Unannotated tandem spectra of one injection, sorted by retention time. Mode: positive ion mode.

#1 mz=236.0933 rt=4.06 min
219.1470(6);217.1067(12);214.0884(15);213.1773(6);209.0638(6);192.0943(7);181.0831(9);172.0436(6);164.0316(9);163.0756(100);163.0252(9);155.0712(15);146.1070(6);145.0185(6);125.0254(6);111.0455(8);105.0323(21);101.9944(6)

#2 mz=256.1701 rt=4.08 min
164.0758(11);163.0753(100);118.0940(4);117.0895(10);105.0330(25)

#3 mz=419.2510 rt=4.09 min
419.2470(10);417.1503(8);402.2199(31);401.2173(100);387.2371(20);384.2102(9);383.2050(28);369.2219(13);261.1071(19);245.1385(55);231.1245(27);227.1260(67);217.1420(23);214.1184(11);213.1116(55);182.1575(8);171.0976(10);157.0841(10)

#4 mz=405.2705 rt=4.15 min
403.2317(8);389.2489(5);388.2382(23);387.2377(100);385.2568(7);377.0119(5);376.9077(5);370.2284(6);369.2268(26);331.1128(5);295.1965(7);293.2118(6);245.1384(29);227.1272(27);217.1427(38);189.1120(9);171.1001(14);125.0949(6)

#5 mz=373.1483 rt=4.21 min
358.1020(43);348.1656(34);343.0812(100);328.0505(35);327.0502(43);326.1696(32);315.0804(39);270.0498(43);255.0608(47);223.0987(34);199.1318(40);189.0888(36);186.1462(53);185.1120(34);183.1005(34);179.0006(31);165.0531(40);139.0520(32)

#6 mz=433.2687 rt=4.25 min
416.2361(8);415.2329(75);398.2248(6);397.2220(19);261.1183(5);246.1409(8);245.1372(100);243.1689(4);240.1463(4);228.1295(10);227.1273(53);189.1105(9);172.1011(6);171.0990(9);135.0859(4);125.0940(7);107.0870(6);97.1004(5)

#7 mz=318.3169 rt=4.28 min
304.1701(48);301.2041(91);297.0657(73);283.1941(100);273.1588(55);265.1449(100);237.1840(48);227.1749(59);214.0551(55);208.0218(50);201.1431(73);182.0933(82);182.0423(50);165.0953(52);151.0997(55);150.0619(52);147.1207(59);130.0774(48)

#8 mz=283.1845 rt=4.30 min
255.1376(6);247.0538(6);242.0885(5);240.2318(8);190.1278(10);189.1267(28);177.1640(10);153.0956(7);152.0642(5);150.0678(5);147.0788(8);134.0789(7);133.0659(8);121.0583(10);117.0646(6);114.1022(6);108.0505(9);107.0492(100)

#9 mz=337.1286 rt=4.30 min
335.2209(64);335.1845(98);316.1480(43);279.0060(57);278.1034(50);251.1550(48);239.9711(43);232.0878(52);223.1021(45);181.0861(43);163.1470(43);108.0885(100);107.0513(55)

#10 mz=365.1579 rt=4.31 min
362.3190(71);345.2502(82);336.7101(89);318.2123(68);282.0963(68);260.9950(82);246.1172(82);237.0419(82);223.0546(75);209.1130(79);191.0957(68);176.0675(82);163.1089(100);159.1196(61);149.1340(82);147.0726(68);139.0477(75);123.0792(71)

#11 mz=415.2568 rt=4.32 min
413.2489(19);397.2239(56);379.2540(15);372.1483(18);367.6516(17);354.2319(18);256.1866(16);229.1302(16);228.1316(23);227.1254(100);199.1322(17);189.1113(50);171.1008(79);167.0683(17);153.0931(24);125.0953(26);121.0670(18);107.0863(24)

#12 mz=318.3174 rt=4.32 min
316.1621(89);309.0790(73);272.2626(81);272.0691(85);265.1936(85);234.0698(73);233.1066(92);211.1014(100);124.9856(81);119.0845(89);108.0554(92);107.0451(85);105.0327(81);102.0889(85)

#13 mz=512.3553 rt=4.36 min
489.3104(21);471.2989(12);381.2178(12);364.2132(26);363.2956(9);363.2057(100);346.2004(13);345.1915(54);327.1849(17);237.0994(42);219.0879(50);201.0790(21);184.0732(14);183.0679(29);175.1031(10);129.0748(9);114.0957(9);112.0892(9)

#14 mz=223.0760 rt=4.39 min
221.2143(31);212.0103(32);210.0103(25);208.0318(58);207.1738(26);207.0314(100);203.1060(26);196.9749(28);193.0988(25);192.0008(25);191.0006(40);163.0605(25);135.0768(41);129.0206(24);126.9693(24);117.0689(28);110.9807(26);101.9503(24)

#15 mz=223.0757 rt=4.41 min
209.0124(53);208.0332(100);207.0317(76);206.9937(31);193.0022(31);191.0029(74);187.1558(28);174.0420(28);167.0271(32);165.1235(31);165.0673(29);151.0234(50);144.0621(26);135.1161(31);131.1181(26);118.9976(33);97.0640(32);87.9773(28)

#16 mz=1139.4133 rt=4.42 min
768.2417(16);767.2379(40);673.2559(7);658.2716(6);513.1723(7);438.1181(6);396.1122(35);395.1092(100);366.0611(11);365.0654(8);328.1697(7);323.0968(7);288.1591(6);279.0989(7);245.1512(7);243.1413(6);153.0625(6);97.0660(7)

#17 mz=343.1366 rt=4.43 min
328.0958(27);313.0705(100);311.0534(17);293.2109(17);285.0743(53);284.0650(17);270.0531(21);268.1860(20);267.1969(19);249.1867(22);214.0648(16);211.1323(17);181.0123(34);163.0748(51);153.0188(59);133.0612(36);125.0213(23);105.0329(31)

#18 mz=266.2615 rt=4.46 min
264.2308(92);258.1443(76);253.1061(55);249.2135(55);248.2448(100);246.1267(55);237.0971(87);236.2401(89);233.1614(63);225.0963(58);219.0877(61);205.1122(55);203.0596(61);135.1173(55);133.1039(61);115.0514(58);106.0663(68);97.0993(58)

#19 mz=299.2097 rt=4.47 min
284.2599(14);274.1030(3);266.2478(100);264.2343(8);257.2458(10);248.2374(8);236.2372(19);227.1772(3);224.2377(3);208.2084(4);183.1699(6);146.0987(3);127.1151(3);121.1052(3);106.0633(3)

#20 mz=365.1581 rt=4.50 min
363.1840(100);348.1993(76);338.2729(54);333.6849(51);330.2400(54);321.0948(54);319.1454(59);317.0746(59);304.0972(57);234.0544(54);203.1415(59);198.9974(51);161.0963(73);161.0005(81);153.0635(51);148.9858(57);139.0639(70);127.9929(62)

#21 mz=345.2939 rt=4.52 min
227.2186(15);226.2164(100);163.0754(8);105.0322(3)

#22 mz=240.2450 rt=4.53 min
224.2408(38);213.0412(31);204.0721(32);199.9747(29);197.0000(29);179.1036(31);164.0788(54);163.1520(45);163.1139(31);163.0734(100);150.1115(40);121.1110(34);117.0904(60);112.0725(38);105.0336(86);104.0670(32)

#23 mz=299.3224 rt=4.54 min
282.1429(5);275.2577(6);266.2489(5);257.2473(13);241.2346(18);240.2314(100);239.2416(6);236.2252(5);221.9987(6);207.1367(6);185.9989(5);179.0132(5);164.0904(5);137.0410(5);123.0769(5);121.0976(5);107.0842(9);107.0459(5)

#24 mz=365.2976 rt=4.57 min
362.7730(18);356.2177(11);355.7751(11);321.2914(14);318.0100(11);313.0834(11);307.2710(100);266.1560(10);263.2176(22);262.2139(84);257.1962(12);242.2399(15);241.2322(14);240.2315(27);233.0761(11);191.0951(12);177.1268(12);126.0545(40)

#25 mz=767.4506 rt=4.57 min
367.2809(4);366.2799(23);365.2771(100);365.1374(5);307.2723(11);262.2122(5);240.2309(14);126.0526(4)

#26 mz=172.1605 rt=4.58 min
156.1364(26);154.1231(28);151.1437(33);145.0757(29);142.1220(72);140.1060(29);132.0017(22);131.0930(29);130.0060(18);129.0952(31);128.1059(100);121.1020(26);115.0811(28);114.0913(53);112.9561(50);104.0711(33);100.0772(36);97.0659(28)

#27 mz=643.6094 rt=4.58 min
344.2991(23);343.2954(75);302.2860(5);301.2840(13);241.2356(20);240.2316(100)

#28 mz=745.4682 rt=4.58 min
344.3006(19);343.2952(72);241.2361(28);240.2319(100);183.1770(3)

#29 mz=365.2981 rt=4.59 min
363.2710(15);362.7682(63);362.2672(21);349.2639(12);308.2768(14);307.2704(100);286.1813(10);278.1729(10);263.2203(10);262.2131(24);242.2337(16);241.2386(22);240.2323(99);239.2723(10);195.0820(11);183.1768(20);183.0793(10);126.0524(15)

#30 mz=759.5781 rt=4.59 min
713.0270(7);689.1492(7);383.7432(7);371.2321(8);365.2720(18);359.2184(7);344.2980(37);343.2949(90);330.2112(7);307.2744(9);245.0484(7);242.2368(9);241.2342(29);240.2320(100);221.1286(10);209.1531(7);143.0687(7);141.0639(7)

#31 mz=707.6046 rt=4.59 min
704.5582(5);367.2795(4);366.2815(22);365.2778(100);362.2694(4);308.2756(3);307.2718(14);262.2131(20);240.2333(9)

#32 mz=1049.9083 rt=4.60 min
1048.3757(8);1047.8354(9);1047.3557(7);709.5639(8);708.5702(28);707.5629(86);705.0469(6);534.9116(6);534.5905(6);534.4158(11);533.9156(8);533.4075(18);366.2804(37);365.2779(100);362.2619(6);360.2252(6);343.2961(10);240.2313(11)

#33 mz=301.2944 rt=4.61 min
241.2363(15);240.2321(100)

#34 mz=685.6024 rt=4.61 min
579.5834(13);462.5015(10);371.0753(10);365.2787(29);365.1535(11);344.2964(27);343.2937(49);341.1902(9);324.2128(10);289.2943(17);270.0985(9);241.2320(19);240.2316(100);238.0899(10);211.1101(9);183.1706(11);138.1325(9);119.0781(9)

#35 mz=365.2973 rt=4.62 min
363.1810(46);349.2102(28);325.1263(17);315.2049(17);307.2750(24);307.2154(17);295.2252(20);262.2180(17);256.0625(20);246.1877(17);240.2334(28);239.0664(19);221.0873(17);163.1140(20);157.1017(17);147.0547(17);136.0700(17);121.0401(100)

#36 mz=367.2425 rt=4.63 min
365.2772(85);365.1366(100);351.2206(38);350.2164(29);349.2110(71);307.2838(22);302.1658(12);289.1791(14);267.1224(14);262.2146(18);261.1876(14);167.0630(12);166.0683(18);165.0651(28);147.0578(13);126.0526(11);121.0757(12);121.0396(19)

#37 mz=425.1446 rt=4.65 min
423.2549(18);422.2304(13);411.1015(28);410.0975(100);395.0732(25);394.8441(13);365.1434(16);323.0464(12);316.0982(13);279.2349(14);274.0613(15);229.1469(16);223.0484(15);221.1226(13);166.0853(15);134.0919(12);129.0544(13);113.0575(13)

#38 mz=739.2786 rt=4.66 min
529.9259(9);426.1248(12);425.1208(100);406.0837(8);395.0716(16);344.8835(9);340.1883(8);338.1051(12);337.2028(19);337.1047(63);336.2275(9);336.1877(8);335.2184(70);335.1840(11);305.1662(8);240.2328(8);159.1166(14);131.8727(9)

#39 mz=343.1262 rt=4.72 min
341.2565(11);327.0809(9);325.0765(19);313.0702(12);310.0861(12);299.0922(11);285.0801(11);282.0837(11);270.0518(14);267.0660(16);266.0557(12);241.2364(23);240.9917(9);240.2313(100);239.0699(13);163.0741(36);153.0203(25);105.0322(12)

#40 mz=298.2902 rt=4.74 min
281.2673(13);280.2618(100);278.2483(12);268.1547(9);262.2480(13);259.0970(9);257.2467(43);257.1103(9);255.2488(10);251.2537(12);250.2545(25);240.2319(19);236.1001(10);185.9746(9);174.1601(9);149.0976(9);119.0834(9);94.0672(9)

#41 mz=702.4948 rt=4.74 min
699.3668(11);678.7562(8);342.0539(7);317.2898(25);316.7671(7);316.2848(100);299.2776(9);298.2743(21);280.2642(26);263.2321(9);252.2054(7);250.2545(22);247.0851(7);211.1275(7);190.1186(8);129.0524(7);105.0694(6);103.0535(7)

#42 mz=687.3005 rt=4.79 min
685.3420(97);671.3684(62);626.2883(59);535.6296(67);520.8342(62);457.2823(59);453.2142(69);405.9070(59);309.1940(69);233.0729(56);225.0989(64);222.0193(59);205.1052(62);199.1236(100);187.0930(62);148.0916(56);109.0683(69);107.0491(59)

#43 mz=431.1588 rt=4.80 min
402.0868(48);401.0954(75);386.0760(59);373.0525(62);360.0854(52);357.0581(51);345.0626(75);343.0322(59);341.0611(71);339.0504(57);331.0815(56);314.0372(48);313.0682(48);287.0553(100);285.0774(54);243.0574(52);211.0242(54);191.0735(65)

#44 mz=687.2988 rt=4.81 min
569.3994(52);562.5176(55);529.9667(57);518.1380(52);503.9806(71);486.0488(52);469.9404(60);464.0201(52);455.1272(100);437.2396(64);352.1952(57);315.1763(55);285.3410(52);257.1726(62);221.1374(57);210.0338(57);184.0732(64);135.0744(60)

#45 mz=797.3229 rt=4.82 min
472.8801(10);456.1382(25);455.1303(63);439.2587(10);426.0752(14);425.0817(9);395.8996(10);366.1367(14);365.1353(100);345.2119(8);307.1906(8);298.8433(8);230.1592(12);184.0759(10);181.1019(8);172.1428(9);141.0875(10);107.0553(10)

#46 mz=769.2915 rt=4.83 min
745.0836(6);472.2577(6);457.9416(6);457.1335(7);456.1354(16);455.1323(19);426.0909(6);425.0775(7);384.2495(6);338.1067(17);337.2362(8);337.1048(60);336.2248(24);335.2193(100);332.9443(8);317.2010(7);204.0862(6);133.1037(6)

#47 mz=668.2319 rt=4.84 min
666.3340(34);663.8683(26);661.9283(23);660.8750(26);649.3004(24);631.3386(24);563.6592(25);489.2141(28);472.1497(29);455.1324(100);440.0970(28);330.2111(24);256.1608(23);233.0779(25);217.1045(34);155.0723(22);133.0831(28);123.0812(22)

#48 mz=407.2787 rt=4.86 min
405.2867(23);405.2226(23);389.2440(100);365.1360(21);358.1528(26);341.2341(23);272.7252(30);254.0652(24);230.1653(21);181.0592(22);155.0847(26);141.1136(22);141.0309(26);139.0499(24);122.0468(51);121.0376(90);115.0577(22);107.0903(25)

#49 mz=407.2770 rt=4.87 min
405.2485(36);390.2434(48);389.2430(81);387.2485(28);346.2766(24);301.0609(25);238.7835(37);226.1681(24);165.0902(24);140.0457(29);139.0475(58);123.0526(27);122.0380(24);121.0407(100);117.0904(27);101.0629(24);95.0821(27);91.0546(29)

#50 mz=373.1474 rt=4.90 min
358.1165(46);343.0848(44);315.0788(44);313.0807(36);300.0591(57);299.0638(36);296.0616(100);287.1074(39);285.0381(39);268.0816(33);266.0715(36);226.2189(34);197.0920(31);172.0724(34);127.1104(31);117.0366(39);107.0450(31);100.0740(31)

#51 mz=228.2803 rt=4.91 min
226.1172(54);204.1231(72);191.1587(62);188.0733(62);183.1707(59);181.9484(59);163.9382(92);156.1734(67);149.1314(62);145.9750(54);144.9607(51);133.1037(72);128.9483(67);110.0380(62);109.1005(56);99.9686(59);96.9601(100);93.0651(51)

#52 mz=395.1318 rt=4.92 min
393.2139(26);385.2090(28);381.0914(71);380.0841(100);375.2536(26);365.1018(30);365.0587(59);351.9911(26);307.1873(26);292.2061(26);267.1559(29);259.1794(28);218.0058(26);197.1312(26);177.1295(29);149.0174(25);99.0781(28);93.0651(26)

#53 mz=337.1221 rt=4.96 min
329.1964(65);322.2498(69);301.1916(69);296.1546(90);296.0382(65);295.8912(65);269.0763(69);223.9340(72);223.0958(79);220.1066(72);215.0625(65);215.0333(72);188.0677(83);164.9623(83);145.1066(69);140.9080(72);136.0488(100);114.9594(69)

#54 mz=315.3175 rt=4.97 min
298.2718(17);279.1383(10);256.2498(9);255.2516(26);254.2461(58);251.1357(10);249.1923(10);237.1394(9);211.0924(8);205.1611(8);187.1011(11);163.1453(9);156.0839(11);149.0596(100);147.1229(10);142.9354(10);113.0976(9);105.0327(21)

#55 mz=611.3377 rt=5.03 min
604.2848(48);423.1584(56);397.2301(56);365.1519(100);337.1034(44);333.1296(44);273.1686(48);245.1916(50);233.1399(50);221.1375(44);199.0031(44);190.1211(62);159.1141(44);157.0867(85);124.0791(90);107.0883(52);97.1003(71);95.0841(44)

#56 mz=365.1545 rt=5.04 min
363.2642(37);363.2086(47);349.2117(37);348.2495(100);345.2675(36);326.0337(36);317.1030(30);207.0966(30);203.9358(42);181.1181(37);165.1336(31);165.0723(37);159.1191(36);152.1107(30);147.0532(30);131.0838(30);121.0397(28);106.0662(30)

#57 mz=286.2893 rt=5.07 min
269.2666(22);268.2635(100);256.9127(5);251.2118(5);240.2301(8);238.2514(10);235.2058(5);227.1741(5);217.1924(7);169.1227(5);145.0231(6);142.1310(6);135.1152(5);123.0792(6);115.0769(6);114.0703(6);109.0963(5);107.0863(5)

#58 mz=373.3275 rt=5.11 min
371.2248(5);338.1454(7);330.2621(5);313.2104(20);303.0930(5);302.1488(5);296.1245(6);274.1523(5);256.2532(10);255.2518(25);254.2479(100);253.8373(5);234.0730(5);165.0904(5);163.1089(6);148.0846(6);118.0930(5);102.0508(5)

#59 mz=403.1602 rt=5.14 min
389.1131(36);388.1167(100);373.0907(62);343.0441(57);329.0672(38);315.0490(78);311.0582(38);309.0421(32);301.0682(30);297.0363(35);287.0514(30);273.0740(39);259.0597(58);258.0648(34);227.0271(37);213.0549(32);203.0727(37);135.0444(37)

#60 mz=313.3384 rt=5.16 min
307.8461(15);279.2276(11);276.1240(15);269.2681(28);268.2636(100);257.1738(13);254.0397(13);231.0529(15);215.1151(16);149.0610(80);139.1061(18);119.0866(16);117.9568(15);105.0370(25)

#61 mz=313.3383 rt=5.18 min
296.2267(24);279.2393(18);275.1569(19);268.2652(100);265.2096(18);254.2616(17);237.0845(17);233.2248(18);233.1185(18);214.1394(17);169.1225(21);149.0901(17);149.0596(74);141.9650(20);129.0545(19);115.0555(19);109.1036(21);105.0327(15)

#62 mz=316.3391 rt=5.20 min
314.3254(50);311.8991(17);296.2304(23);284.1503(19);282.1063(14);277.2255(17);270.2815(32);269.2686(29);227.1291(19);216.0348(14);203.1077(14);168.1055(15);153.1301(17);150.0619(23);149.0608(100);121.0758(16);117.0345(14);106.0839(32)

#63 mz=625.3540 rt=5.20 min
623.3891(75);622.4171(79);622.3572(82);475.1054(75);470.1521(82);437.1931(79);417.2309(96);415.2281(75);381.1695(86);354.1982(93);267.9333(71);249.0999(79);244.1655(79);233.0914(79);228.1340(82);220.1541(100);157.1042(71);151.0802(75)

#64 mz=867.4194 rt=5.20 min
669.9224(5);581.2070(5);455.1680(18);454.2701(4);454.1647(22);453.1683(100);437.1892(6);397.2422(5);393.3250(5);326.6803(5);289.1556(4);269.9580(5);268.2609(4);263.0063(5);207.1396(5);177.1111(5);145.0302(4);107.0513(5)

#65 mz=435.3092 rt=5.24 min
433.2882(60);433.2519(47);417.2742(100);415.1642(30);373.2114(29);315.1412(27);301.0816(30);298.1770(31);275.1306(33);243.0978(27);237.1505(27);233.0731(27);177.1136(34);155.0624(30);123.0394(31);121.0390(76);107.0492(29);93.0479(36)

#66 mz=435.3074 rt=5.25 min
433.2999(52);433.2604(40);433.1540(43);418.1834(40);417.2705(100);415.2100(43);281.1317(37);239.1030(37);235.0927(37);227.1798(38);219.1344(37);183.1249(43);149.0658(45);143.0734(38);127.0028(38);122.0292(37);121.0669(45);121.0382(35)

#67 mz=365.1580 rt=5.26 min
363.3279(59);363.2551(70);362.2618(93);303.0614(100);293.1754(85);292.1211(70);257.1737(70);257.0653(74);255.1436(78);249.1418(89);241.0592(81);209.1501(100);193.1512(93);190.8784(74);165.0927(81);158.0674(78)

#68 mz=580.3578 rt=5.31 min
554.7177(6);542.3665(9);541.3664(8);540.3498(11);365.1399(7);338.2113(6);338.1052(25);337.2281(11);337.1039(100);336.2250(13);335.2190(51);335.1189(6);244.2244(7);243.1568(6);242.1503(7);202.0465(8);183.0390(7);173.1382(6)

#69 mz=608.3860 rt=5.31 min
590.6489(9);530.3561(8);480.2762(9);366.1384(25);365.2251(7);365.1357(100);363.1310(8);353.1736(8);349.2651(9);335.2231(9);285.1364(8);284.0832(7);254.1413(7);206.7992(11);190.1212(8);186.0287(7);170.9997(8);143.1068(9)

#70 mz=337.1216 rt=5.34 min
335.2198(100);330.0522(11);319.2237(13);315.1411(12);305.1730(11);289.2197(13);276.1968(13);269.9154(11);260.1187(15);259.1718(14);226.0516(13);214.0609(11);197.1926(14);161.1317(12);133.1038(15);113.9641(11);111.0456(13);91.0527(24)

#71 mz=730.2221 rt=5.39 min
728.4148(10);727.5941(10);436.0769(10);435.0812(31);434.0769(100);417.0631(23);416.0648(92);371.0812(12);337.1096(15);266.0643(14);222.1380(11);200.1772(10);198.0150(15);179.0012(22);176.9973(10);160.9885(11);149.0593(41);105.0332(15)

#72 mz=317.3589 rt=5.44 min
254.2522(3);245.2414(3);228.1729(4);161.1295(3);159.9754(3);155.1466(3);151.0599(4);150.0634(18);149.0599(100);117.0689(4);106.0366(8);105.0334(17);101.0910(3);95.0855(4)

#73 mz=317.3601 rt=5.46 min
281.2511(6);245.2246(5);235.2513(3);226.2159(3);220.0301(4);218.1937(4);195.1347(3);179.1435(5);171.1417(3);165.1668(3);155.1460(3);150.0629(14);149.0593(100);139.0499(3);133.1037(3);123.1165(4);111.1210(5);105.0339(22)

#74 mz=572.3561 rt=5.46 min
487.2900(8);442.3685(8);386.2202(8);383.2136(8);307.1548(9);303.6778(8);291.1413(19);290.9364(12);290.1482(28);289.1442(100);286.6893(8);240.1556(8);215.1297(8);199.1264(7);143.1043(8);125.0922(10);120.9555(8);105.0670(8)

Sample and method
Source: Homo sapiens
Acquired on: maXis
Material: skin swab
Study: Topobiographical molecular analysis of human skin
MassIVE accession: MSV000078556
